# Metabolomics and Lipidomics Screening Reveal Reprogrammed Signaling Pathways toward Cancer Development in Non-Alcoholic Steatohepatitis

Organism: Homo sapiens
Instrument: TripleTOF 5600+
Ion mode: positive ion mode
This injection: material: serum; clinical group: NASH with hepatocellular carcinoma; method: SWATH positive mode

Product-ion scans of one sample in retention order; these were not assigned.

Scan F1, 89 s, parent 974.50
[
191.040 (501)
203.052 (882)
383.115 (621)
778.453 (465)
780.447 (924)
782.444 (999)
784.441 (932)
786.447 (552)
788.451 (345)
790.464 (324)
792.472 (408)
794.444 (412)
796.417 (526)
798.415 (655)
800.415 (600)
802.408 (300)
861.537 (332)
952.563 (365)
954.333 (296)
956.332 (328)
958.319 (319)
966.578 (308)
]

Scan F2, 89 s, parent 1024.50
[
191.038 (394)
203.052 (424)
778.447 (475)
780.448 (869)
782.448 (999)
784.441 (830)
786.436 (649)
788.441 (415)
792.456 (297)
794.421 (374)
796.428 (536)
798.412 (722)
800.419 (358)
888.541 (343)
890.532 (347)
892.540 (514)
898.567 (301)
1006.454 (295)
1010.450 (330)
1014.275 (318)
1016.467 (302)
1018.498 (333)
]

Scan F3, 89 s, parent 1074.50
[
191.040 (753)
203.053 (949)
383.117 (740)
778.453 (561)
780.453 (862)
782.452 (999)
784.439 (833)
786.444 (500)
796.425 (495)
798.417 (616)
800.422 (530)
890.547 (594)
1052.489 (476)
1056.396 (456)
1060.409 (696)
1062.428 (591)
1064.423 (993)
1066.419 (794)
1068.410 (730)
1069.546 (469)
1070.429 (748)
1072.448 (677)
]

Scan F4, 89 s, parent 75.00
[
58.065 (804)
59.060 (999)
60.045 (123)
60.063 (86)
61.040 (416)
70.065 (180)
]

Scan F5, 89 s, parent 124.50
[
56.050 (109)
58.065 (999)
59.072 (582)
60.080 (118)
61.040 (59)
70.066 (615)
71.066 (68)
72.081 (40)
80.948 (95)
83.022 (39)
83.061 (88)
84.045 (108)
84.081 (176)
96.080 (63)
104.108 (145)
114.067 (114)
116.072 (88)
117.068 (42)
118.086 (805)
119.089 (194)
]

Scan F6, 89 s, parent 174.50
[
57.033 (40)
58.065 (88)
59.069 (122)
60.080 (142)
70.065 (250)
80.948 (121)
82.944 (41)
84.080 (160)
85.028 (143)
90.976 (42)
102.091 (88)
103.038 (147)
110.071 (63)
116.070 (60)
118.086 (999)
119.089 (84)
130.088 (115)
143.118 (112)
160.098 (46)
162.112 (393)
163.116 (72)
166.084 (64)
]

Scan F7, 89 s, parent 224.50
[
80.948 (247)
82.945 (94)
90.978 (120)
96.923 (39)
104.993 (52)
120.003 (30)
144.103 (999)
145.105 (85)
150.014 (34)
158.964 (35)
164.029 (41)
177.060 (33)
187.058 (39)
191.042 (127)
203.053 (633)
204.058 (193)
205.067 (197)
210.125 (32)
]

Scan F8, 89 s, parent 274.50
[
80.948 (798)
82.945 (260)
90.977 (108)
96.922 (86)
104.993 (205)
120.003 (55)
134.019 (56)
135.003 (106)
138.907 (65)
149.024 (151)
160.035 (219)
164.031 (88)
165.015 (153)
191.041 (101)
203.053 (999)
204.057 (215)
205.065 (101)
206.895 (54)
214.008 (75)
216.923 (79)
219.082 (65)
225.036 (181)
]

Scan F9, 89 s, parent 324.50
[
80.948 (437)
82.944 (212)
90.976 (93)
96.922 (72)
134.019 (134)
136.048 (102)
138.906 (117)
150.014 (73)
160.036 (201)
164.031 (140)
191.042 (399)
196.867 (82)
198.863 (72)
203.053 (999)
204.058 (159)
205.065 (92)
206.895 (88)
216.924 (213)
218.921 (82)
219.082 (75)
220.069 (75)
301.143 (78)
]

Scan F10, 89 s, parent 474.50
[
80.947 (464)
82.944 (192)
160.035 (442)
164.030 (365)
191.041 (958)
196.865 (535)
198.863 (518)
203.053 (420)
206.895 (312)
208.892 (256)
216.923 (999)
218.920 (370)
219.082 (242)
220.068 (236)
226.951 (303)
254.826 (499)
256.822 (672)
258.819 (345)
312.784 (255)
314.781 (465)
316.778 (294)
342.065 (218)
]

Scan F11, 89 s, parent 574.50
[
160.035 (297)
164.029 (396)
191.042 (999)
196.866 (472)
198.863 (392)
203.053 (398)
206.895 (396)
208.891 (254)
216.923 (806)
218.921 (341)
219.083 (401)
220.068 (373)
254.826 (623)
256.822 (961)
258.820 (469)
264.851 (246)
266.852 (264)
342.066 (260)
370.743 (257)
372.742 (409)
374.735 (366)
392.792 (249)
]

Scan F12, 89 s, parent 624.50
[
191.039 (999)
196.864 (361)
198.861 (302)
203.052 (874)
206.892 (310)
216.922 (644)
218.919 (238)
219.082 (363)
220.066 (279)
226.951 (269)
254.824 (538)
256.820 (941)
258.818 (467)
266.849 (234)
280.093 (240)
314.780 (234)
372.737 (357)
374.738 (280)
382.768 (257)
430.698 (422)
432.696 (396)
490.655 (298)
]

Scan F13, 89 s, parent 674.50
[
160.034 (170)
191.040 (635)
196.864 (150)
203.052 (999)
216.922 (403)
219.025 (173)
219.083 (196)
220.068 (188)
226.951 (218)
254.824 (315)
256.821 (447)
258.819 (228)
306.959 (172)
314.777 (162)
372.738 (295)
374.737 (187)
383.118 (322)
392.795 (148)
430.699 (203)
488.658 (303)
490.654 (315)
540.790 (152)
]

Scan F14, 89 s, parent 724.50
[
164.029 (101)
191.041 (324)
203.053 (999)
216.923 (234)
219.026 (194)
219.080 (141)
220.067 (96)
226.953 (119)
254.823 (130)
256.820 (145)
280.094 (95)
372.738 (132)
374.734 (117)
383.115 (343)
430.698 (139)
432.694 (111)
540.789 (100)
546.611 (141)
548.611 (191)
550.607 (125)
596.755 (96)
714.666 (98)
]

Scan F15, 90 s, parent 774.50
[
191.042 (309)
203.054 (999)
216.924 (185)
219.027 (191)
256.822 (210)
383.119 (340)
430.701 (326)
432.697 (291)
488.660 (231)
490.655 (225)
546.617 (225)
548.618 (290)
550.611 (184)
604.576 (260)
606.574 (378)
608.570 (285)
662.532 (180)
664.532 (327)
666.528 (291)
668.525 (192)
722.484 (213)
724.483 (269)
]

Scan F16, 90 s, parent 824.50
[
191.041 (265)
203.054 (999)
216.924 (156)
219.027 (199)
383.118 (386)
430.695 (172)
432.690 (143)
488.660 (176)
548.610 (186)
550.610 (135)
656.716 (143)
662.530 (133)
664.531 (217)
666.524 (258)
668.526 (174)
780.442 (248)
782.449 (322)
784.437 (214)
800.431 (167)
802.422 (147)
806.457 (163)
812.530 (160)
]

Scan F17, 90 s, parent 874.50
[
191.041 (532)
203.054 (999)
216.923 (221)
219.084 (263)
383.118 (520)
680.498 (264)
780.445 (535)
782.444 (615)
784.447 (447)
796.423 (395)
800.417 (251)
808.538 (250)
834.576 (240)
852.637 (250)
854.606 (221)
855.567 (324)
857.529 (219)
859.531 (274)
861.544 (221)
862.649 (287)
865.556 (271)
869.537 (270)
]

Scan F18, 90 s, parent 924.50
[
191.040 (524)
203.053 (999)
383.115 (531)
724.490 (276)
780.444 (451)
782.444 (562)
784.447 (449)
786.432 (560)
790.460 (305)
792.467 (275)
794.445 (361)
796.425 (629)
798.417 (733)
800.422 (482)
802.487 (366)
804.498 (377)
902.542 (274)
904.549 (374)
906.559 (448)
908.600 (331)
910.599 (418)
919.591 (296)
]

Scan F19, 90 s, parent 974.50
[
191.039 (349)
203.051 (999)
219.025 (250)
383.115 (741)
664.533 (246)
778.446 (320)
780.444 (833)
782.438 (860)
784.440 (589)
786.438 (448)
788.439 (279)
790.459 (346)
792.455 (278)
794.432 (299)
796.425 (543)
798.407 (414)
800.415 (519)
802.433 (349)
894.530 (261)
958.559 (243)
960.316 (265)
965.621 (238)
]

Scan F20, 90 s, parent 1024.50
[
191.041 (418)
203.053 (697)
219.026 (262)
383.118 (545)
778.450 (378)
780.446 (943)
782.441 (999)
784.440 (846)
786.443 (589)
788.455 (272)
794.426 (347)
796.424 (561)
798.423 (507)
800.418 (384)
890.548 (331)
892.537 (248)
894.540 (265)
1008.478 (293)
1010.465 (250)
1012.474 (318)
1014.470 (250)
1018.275 (259)
]

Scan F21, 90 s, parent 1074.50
[
191.042 (259)
203.053 (999)
219.028 (312)
383.119 (584)
780.441 (452)
782.449 (441)
784.442 (256)
786.449 (209)
788.470 (176)
790.459 (188)
796.425 (234)
798.430 (180)
800.433 (213)
888.554 (180)
892.540 (227)
1064.444 (279)
1066.418 (339)
1067.541 (199)
1068.457 (262)
1070.453 (216)
1071.487 (232)
1072.450 (197)
]

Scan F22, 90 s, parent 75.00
[
53.002 (36)
58.065 (666)
58.877 (33)
59.060 (999)
60.045 (391)
60.062 (80)
61.040 (475)
65.036 (33)
70.065 (213)
71.068 (35)
]

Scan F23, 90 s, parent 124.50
[
56.050 (147)
58.065 (893)
59.072 (573)
60.080 (133)
61.039 (75)
68.051 (51)
70.065 (999)
71.066 (114)
72.081 (52)
80.947 (115)
83.060 (117)
84.044 (102)
84.081 (416)
85.083 (51)
86.068 (50)
96.078 (85)
102.056 (92)
104.106 (178)
114.065 (197)
116.070 (163)
118.086 (939)
119.089 (193)
]

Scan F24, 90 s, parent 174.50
[
58.065 (98)
59.069 (131)
60.080 (148)
70.065 (272)
80.947 (124)
82.944 (49)
84.080 (200)
85.028 (179)
90.975 (44)
103.038 (191)
110.071 (91)
116.070 (76)
118.086 (999)
119.090 (95)
130.088 (162)
143.118 (137)
144.113 (49)
160.097 (61)
162.112 (496)
163.116 (102)
166.084 (157)
171.076 (44)
]

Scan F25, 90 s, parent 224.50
[
80.948 (102)
82.945 (39)
90.977 (49)
144.103 (999)
145.106 (88)
187.058 (38)
191.042 (57)
203.053 (306)
204.058 (93)
205.066 (71)
]

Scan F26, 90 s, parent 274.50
[
80.948 (717)
82.945 (233)
90.977 (109)
96.922 (68)
104.993 (180)
135.003 (100)
138.907 (81)
149.024 (200)
150.016 (69)
160.036 (232)
164.030 (100)
165.015 (166)
191.041 (118)
203.053 (999)
204.058 (198)
205.064 (123)
206.896 (75)
216.924 (96)
219.082 (89)
220.068 (67)
221.018 (75)
225.035 (192)
]

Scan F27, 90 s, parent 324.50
[
80.948 (468)
82.945 (197)
90.977 (97)
134.019 (116)
136.048 (126)
138.906 (107)
140.904 (87)
150.014 (71)
158.965 (66)
160.035 (262)
164.030 (116)
191.040 (393)
196.864 (66)
198.862 (72)
203.053 (999)
204.056 (126)
205.064 (83)
206.892 (68)
216.923 (187)
218.921 (81)
219.080 (73)
220.067 (69)
]

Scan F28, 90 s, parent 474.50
[
80.948 (526)
160.035 (532)
164.031 (367)
191.042 (916)
196.866 (552)
198.864 (494)
203.054 (309)
206.896 (374)
216.924 (999)
218.921 (410)
219.082 (317)
220.069 (315)
226.954 (386)
232.898 (255)
254.826 (522)
256.823 (704)
258.819 (373)
312.784 (325)
314.781 (502)
316.778 (298)
342.067 (264)
467.104 (229)
]

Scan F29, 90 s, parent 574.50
[
160.035 (435)
164.029 (340)
191.041 (999)
196.865 (450)
198.862 (485)
203.052 (340)
206.895 (285)
208.891 (238)
216.924 (695)
219.081 (417)
220.068 (370)
226.952 (246)
254.823 (639)
256.821 (917)
258.817 (515)
264.851 (254)
266.848 (258)
280.092 (276)
342.064 (269)
372.737 (440)
374.735 (344)
382.766 (243)
]

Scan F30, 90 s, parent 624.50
[
160.034 (252)
164.030 (239)
191.040 (901)
196.865 (257)
198.862 (290)
203.053 (999)
206.895 (243)
208.890 (237)
216.923 (559)
219.083 (323)
220.066 (324)
226.952 (243)
254.825 (598)
256.821 (693)
258.820 (331)
264.852 (208)
372.738 (288)
374.735 (221)
428.699 (225)
430.697 (440)
432.694 (397)
434.690 (222)
]

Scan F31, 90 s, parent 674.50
[
160.036 (232)
164.029 (253)
191.040 (900)
196.866 (218)
203.053 (999)
216.923 (490)
219.081 (352)
220.068 (325)
226.953 (303)
254.824 (384)
256.820 (692)
258.817 (281)
280.092 (217)
306.958 (220)
372.740 (282)
374.733 (254)
430.692 (289)
432.694 (267)
488.656 (380)
490.654 (409)
492.651 (302)
548.609 (244)
]

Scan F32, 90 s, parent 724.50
[
191.041 (428)
203.054 (999)
216.923 (267)
219.027 (167)
219.084 (176)
220.068 (148)
226.952 (122)
254.825 (142)
256.822 (191)
372.738 (170)
383.115 (342)
392.795 (139)
430.701 (151)
432.696 (166)
546.617 (121)
548.606 (255)
550.607 (159)
552.807 (144)
598.756 (123)
714.668 (133)
716.671 (133)
722.704 (129)
]

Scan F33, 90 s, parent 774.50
[
191.042 (528)
203.054 (999)
216.924 (241)
256.822 (251)
383.118 (323)
430.696 (342)
432.696 (323)
488.659 (286)
490.654 (363)
492.653 (298)
546.618 (240)
548.614 (320)
550.612 (302)
604.566 (335)
606.571 (511)
608.562 (447)
662.532 (255)
664.529 (444)
666.526 (420)
668.519 (284)
722.486 (257)
724.485 (298)
]

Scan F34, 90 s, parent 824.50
[
191.040 (464)
203.052 (999)
216.922 (228)
219.079 (263)
256.820 (184)
383.113 (222)
430.699 (245)
432.692 (260)
488.652 (250)
490.654 (290)
548.608 (304)
550.602 (186)
608.561 (182)
664.526 (303)
666.521 (342)
668.520 (209)
780.441 (398)
782.443 (443)
784.444 (382)
786.431 (205)
801.620 (214)
802.418 (214)
]

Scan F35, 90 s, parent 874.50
[
191.039 (530)
203.052 (999)
216.921 (337)
219.080 (295)
220.065 (319)
383.115 (487)
678.520 (296)
680.502 (302)
682.503 (318)
780.440 (654)
782.442 (656)
784.440 (472)
794.449 (324)
796.418 (313)
798.416 (419)
852.592 (395)
857.539 (330)
859.521 (493)
861.543 (434)
863.556 (341)
869.516 (295)
870.624 (331)
]

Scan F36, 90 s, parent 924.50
[
191.041 (504)
203.053 (999)
219.025 (320)
219.081 (278)
383.116 (583)
550.612 (269)
780.435 (378)
782.438 (458)
784.434 (559)
786.433 (577)
794.439 (304)
796.421 (532)
798.425 (464)
800.413 (435)
804.476 (364)
806.476 (280)
901.657 (360)
903.661 (297)
904.543 (297)
906.513 (533)
910.595 (307)
914.566 (324)
]

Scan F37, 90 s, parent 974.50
[
191.040 (554)
203.053 (784)
383.115 (544)
666.541 (302)
778.440 (565)
780.440 (917)
782.441 (979)
784.433 (999)
786.436 (614)
788.451 (298)
792.461 (295)
794.445 (344)
796.428 (620)
798.418 (622)
800.416 (418)
802.414 (302)
859.535 (320)
861.539 (310)
863.523 (391)
956.319 (401)
958.320 (416)
960.311 (377)
]

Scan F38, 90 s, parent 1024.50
[
191.041 (341)
203.054 (413)
383.115 (310)
778.453 (431)
780.449 (759)
782.444 (999)
784.439 (816)
786.440 (531)
788.431 (260)
794.425 (272)
796.423 (497)
798.425 (623)
800.412 (433)
802.418 (286)
890.552 (311)
892.543 (324)
1006.457 (216)
1012.531 (266)
1014.278 (219)
1016.289 (277)
1018.280 (201)
1022.516 (207)
]

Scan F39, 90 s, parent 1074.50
[
191.039 (643)
203.052 (783)
383.118 (540)
778.435 (565)
780.447 (697)
782.437 (850)
784.435 (777)
796.420 (549)
798.426 (646)
800.404 (597)
861.552 (420)
890.541 (531)
892.537 (542)
1052.469 (500)
1055.456 (655)
1056.527 (483)
1059.530 (465)
1062.393 (485)
1064.413 (781)
1066.412 (946)
1068.417 (999)
1070.403 (553)
]

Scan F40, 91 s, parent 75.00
[
53.002 (44)
56.050 (51)
58.065 (612)
59.061 (999)
60.045 (595)
61.040 (471)
68.052 (32)
70.065 (255)
]

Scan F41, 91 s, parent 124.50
[
56.050 (109)
58.065 (671)
59.072 (374)
60.080 (66)
61.039 (51)
68.050 (37)
70.065 (999)
71.066 (103)
72.081 (45)
80.948 (71)
83.060 (88)
84.081 (382)
85.084 (31)
86.069 (33)
96.078 (41)
102.055 (60)
104.106 (100)
114.065 (156)
116.070 (118)
117.067 (45)
118.086 (544)
119.088 (128)
]

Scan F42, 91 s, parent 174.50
[
57.034 (52)
58.065 (114)
59.068 (148)
60.081 (159)
70.066 (318)
80.948 (134)
84.081 (237)
85.029 (196)
102.092 (86)
103.040 (223)
110.072 (87)
116.072 (86)
118.087 (999)
119.091 (76)
130.089 (182)
143.119 (165)
145.051 (51)
160.097 (70)
162.113 (564)
163.117 (88)
166.086 (205)
171.078 (50)
]

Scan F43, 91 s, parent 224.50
[
80.948 (78)
90.978 (39)
144.103 (999)
145.105 (104)
191.042 (43)
203.053 (218)
204.059 (58)
205.067 (50)
]

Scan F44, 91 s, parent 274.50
[
80.948 (650)
82.945 (229)
90.977 (117)
96.922 (67)
104.993 (168)
135.002 (97)
138.906 (56)
144.102 (70)
149.023 (187)
150.017 (81)
160.035 (279)
164.029 (77)
165.013 (153)
191.040 (108)
203.051 (999)
204.056 (178)
205.062 (71)
214.004 (73)
216.922 (79)
219.080 (74)
220.067 (66)
225.035 (183)
]

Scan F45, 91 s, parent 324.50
[
80.947 (342)
82.944 (111)
90.976 (81)
134.018 (87)
136.048 (124)
138.906 (95)
140.067 (75)
140.902 (65)
150.012 (69)
158.965 (79)
160.035 (243)
164.030 (133)
191.040 (368)
196.866 (58)
203.053 (999)
204.056 (146)
205.064 (68)
206.894 (76)
216.923 (174)
218.919 (59)
219.081 (97)
301.142 (63)
]

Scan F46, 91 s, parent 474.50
[
80.947 (481)
160.035 (579)
164.030 (333)
191.042 (999)
196.865 (517)
198.864 (511)
203.054 (487)
206.894 (329)
208.891 (225)
216.924 (985)
218.921 (340)
219.082 (363)
220.067 (306)
226.951 (375)
254.825 (586)
256.822 (642)
258.819 (291)
306.971 (216)
312.785 (375)
314.782 (577)
316.779 (332)
342.068 (317)
]

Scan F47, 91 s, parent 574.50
[
160.035 (395)
164.030 (296)
191.041 (999)
196.865 (355)
198.863 (427)
203.052 (458)
206.894 (250)
216.923 (655)
218.920 (213)
219.081 (406)
220.068 (335)
226.948 (215)
232.103 (217)
254.822 (542)
256.822 (823)
258.818 (381)
271.965 (214)
280.094 (209)
342.066 (223)
370.742 (264)
372.739 (367)
374.733 (312)
]

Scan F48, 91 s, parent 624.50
[
160.034 (349)
164.029 (287)
191.040 (999)
196.864 (355)
198.861 (400)
203.053 (915)
206.893 (247)
216.923 (572)
219.081 (387)
220.067 (353)
226.951 (267)
254.823 (640)
256.819 (948)
258.818 (480)
314.780 (245)
372.736 (358)
383.111 (271)
428.697 (255)
430.697 (528)
432.693 (593)
434.687 (297)
488.652 (249)
]

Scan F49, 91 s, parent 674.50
[
160.036 (177)
191.042 (746)
198.863 (165)
203.054 (999)
216.925 (422)
219.083 (328)
220.068 (274)
226.952 (206)
232.898 (173)
254.827 (334)
256.823 (607)
258.821 (275)
306.964 (162)
372.740 (195)
374.741 (229)
383.118 (250)
430.702 (186)
432.697 (195)
486.659 (185)
488.656 (293)
490.657 (401)
540.789 (181)
]

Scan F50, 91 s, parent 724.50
[
191.042 (508)
203.054 (999)
207.016 (136)
216.924 (288)
219.027 (281)
219.083 (199)
220.070 (155)
226.951 (163)
254.824 (156)
256.822 (171)
280.097 (140)
372.742 (172)
383.119 (369)
392.796 (155)
430.704 (138)
432.691 (167)
546.618 (181)
548.612 (271)
550.611 (177)
568.663 (134)
600.748 (138)
714.678 (155)
]

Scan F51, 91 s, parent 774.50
[
191.042 (252)
203.054 (999)
219.028 (200)
254.825 (162)
256.821 (187)
372.741 (158)
383.118 (350)
430.699 (275)
432.694 (283)
488.656 (248)
490.653 (295)
546.613 (200)
548.613 (260)
550.611 (211)
604.573 (212)
606.572 (337)
608.567 (290)
664.532 (255)
666.524 (270)
682.499 (158)
722.487 (184)
724.490 (175)
]

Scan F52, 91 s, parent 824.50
[
191.039 (355)
203.051 (999)
219.025 (216)
219.080 (203)
220.065 (232)
383.117 (480)
430.697 (208)
548.609 (237)
550.604 (205)
606.569 (229)
608.564 (205)
662.523 (326)
664.525 (365)
666.526 (415)
668.514 (213)
778.447 (232)
780.444 (405)
782.452 (478)
784.439 (300)
786.417 (203)
800.417 (197)
802.409 (313)
]

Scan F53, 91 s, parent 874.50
[
191.041 (628)
203.053 (999)
219.078 (302)
383.115 (570)
680.508 (397)
778.446 (388)
780.441 (598)
782.440 (700)
784.445 (313)
796.424 (286)
810.509 (303)
832.583 (307)
850.562 (274)
852.599 (325)
853.528 (305)
854.605 (366)
855.537 (311)
857.533 (331)
859.535 (413)
861.515 (279)
863.521 (291)
867.529 (294)
]

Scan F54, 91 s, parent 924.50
[
191.041 (568)
203.053 (999)
219.082 (322)
220.065 (285)
383.117 (472)
606.576 (283)
780.438 (332)
782.441 (598)
784.427 (581)
786.438 (435)
790.461 (308)
792.470 (295)
794.432 (296)
796.419 (547)
798.406 (675)
800.405 (497)
802.420 (544)
902.575 (285)
904.544 (292)
908.562 (428)
912.574 (352)
920.588 (424)
]

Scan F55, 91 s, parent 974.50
[
191.042 (452)
203.053 (944)
219.027 (306)
383.115 (833)
778.446 (486)
780.445 (956)
782.442 (999)
784.439 (977)
786.437 (539)
788.453 (380)
794.437 (348)
796.421 (438)
798.420 (598)
800.413 (652)
859.541 (294)
892.546 (327)
956.316 (410)
958.310 (519)
960.311 (375)
966.555 (366)
972.306 (316)
972.577 (305)
]

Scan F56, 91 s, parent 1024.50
[
191.039 (373)
203.052 (490)
383.114 (346)
778.447 (553)
780.441 (847)
782.445 (999)
784.437 (837)
786.435 (531)
794.437 (307)
796.415 (477)
798.415 (666)
800.405 (508)
802.407 (274)
888.567 (246)
890.548 (219)
892.543 (252)
894.534 (344)
1002.568 (273)
1006.465 (335)
1015.650 (222)
1016.265 (270)
1018.274 (301)
]

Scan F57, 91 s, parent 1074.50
[
191.041 (541)
203.054 (833)
383.114 (592)
780.453 (752)
782.440 (999)
784.441 (584)
786.448 (430)
788.438 (394)
798.412 (486)
888.558 (369)
890.542 (543)
892.553 (496)
956.318 (559)
1059.526 (347)
1060.409 (410)
1063.505 (387)
1064.417 (393)
1066.424 (360)
1067.495 (483)
1068.415 (875)
1070.396 (552)
1072.420 (423)
]

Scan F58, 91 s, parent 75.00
[
53.003 (41)
56.051 (58)
58.066 (810)
58.881 (41)
59.060 (999)
60.045 (711)
61.040 (533)
69.044 (30)
70.066 (291)
]

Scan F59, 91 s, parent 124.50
[
56.050 (114)
58.065 (540)
59.072 (353)
60.044 (49)
60.080 (61)
61.039 (56)
68.050 (44)
70.065 (999)
71.067 (88)
72.081 (38)
80.947 (62)
83.060 (95)
84.081 (399)
85.082 (37)
86.067 (43)
102.055 (76)
104.107 (90)
114.066 (147)
116.070 (132)
117.068 (36)
118.086 (578)
119.089 (106)
]

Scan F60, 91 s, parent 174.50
[
58.065 (114)
59.070 (136)
60.080 (173)
70.065 (363)
80.947 (144)
82.944 (56)
84.080 (206)
85.028 (191)
102.091 (118)
103.038 (204)
110.070 (75)
116.070 (105)
118.086 (999)
119.089 (67)
130.087 (205)
143.118 (190)
145.049 (55)
157.096 (86)
160.097 (72)
162.112 (606)
163.115 (107)
166.084 (197)
]
